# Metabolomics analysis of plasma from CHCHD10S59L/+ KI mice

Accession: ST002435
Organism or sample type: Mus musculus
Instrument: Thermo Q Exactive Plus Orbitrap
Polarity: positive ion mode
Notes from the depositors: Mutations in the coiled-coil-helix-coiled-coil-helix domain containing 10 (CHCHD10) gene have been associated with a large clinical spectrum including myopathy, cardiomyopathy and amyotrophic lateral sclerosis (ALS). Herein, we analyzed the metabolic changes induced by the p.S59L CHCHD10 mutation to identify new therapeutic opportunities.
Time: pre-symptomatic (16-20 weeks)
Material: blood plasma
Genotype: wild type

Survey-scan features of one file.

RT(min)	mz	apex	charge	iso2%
1.67	337.213	3.7e5	-	-
1.67	287.197	2.0e6	1	-
1.67	359.255	5.9e5	-	-
1.67	247.108	5.0e5	-	-
1.67	545.363	5.0e5	-	-
1.67	192.069	4.6e5	-	-
1.67	235.093	4.4e5	-	-
1.67	465.353	3.4e5	-	-
1.67	343.224	4.2e5	-	-
1.68	237.106	4.2e5	-	-
1.68	289.181	3.3e5	-	-
1.68	251.086	3.7e5	-	-
1.68	175.076	3.5e5	-	-
1.69	210.113	1.4e6	1	-
1.69	151.006	4.1e5	-	-
1.69	287.161	3.8e5	-	-
1.69	211.097	3.4e5	-	-
1.69	228.124	1.6e6	1	-
1.69	175.087	1.4e6	-	-
1.70	436.162	1.5e6	-	-
1.70	245.077	3.9e5	-	-
1.70	124.053	3.7e5	-	-
1.70	319.202	3.4e5	-	-
1.70	149.108	7.8e5	-	-
1.70	244.155	4.9e5	-	-
1.70	158.060	3.1e5	-	-
1.71	250.094	1.3e6	1	-
1.71	147.081	4.1e5	-	-
1.71	193.086	3.1e5	-	-
1.71	279.138	3.1e5	-	-
1.71	162.055	8.2e5	-	-
1.71	204.124	7.9e5	-	-
1.71	147.092	5.5e5	-	-
1.71	215.176	5.1e5	-	-
1.71	132.066	4.3e5	-	-
1.71	213.070	4.1e5	-	-
1.71	437.165	3.7e5	-	-
1.71	225.160	3.7e5	-	-
1.71	137.046	3.4e5	-	-
1.71	351.193	3.4e5	-	-
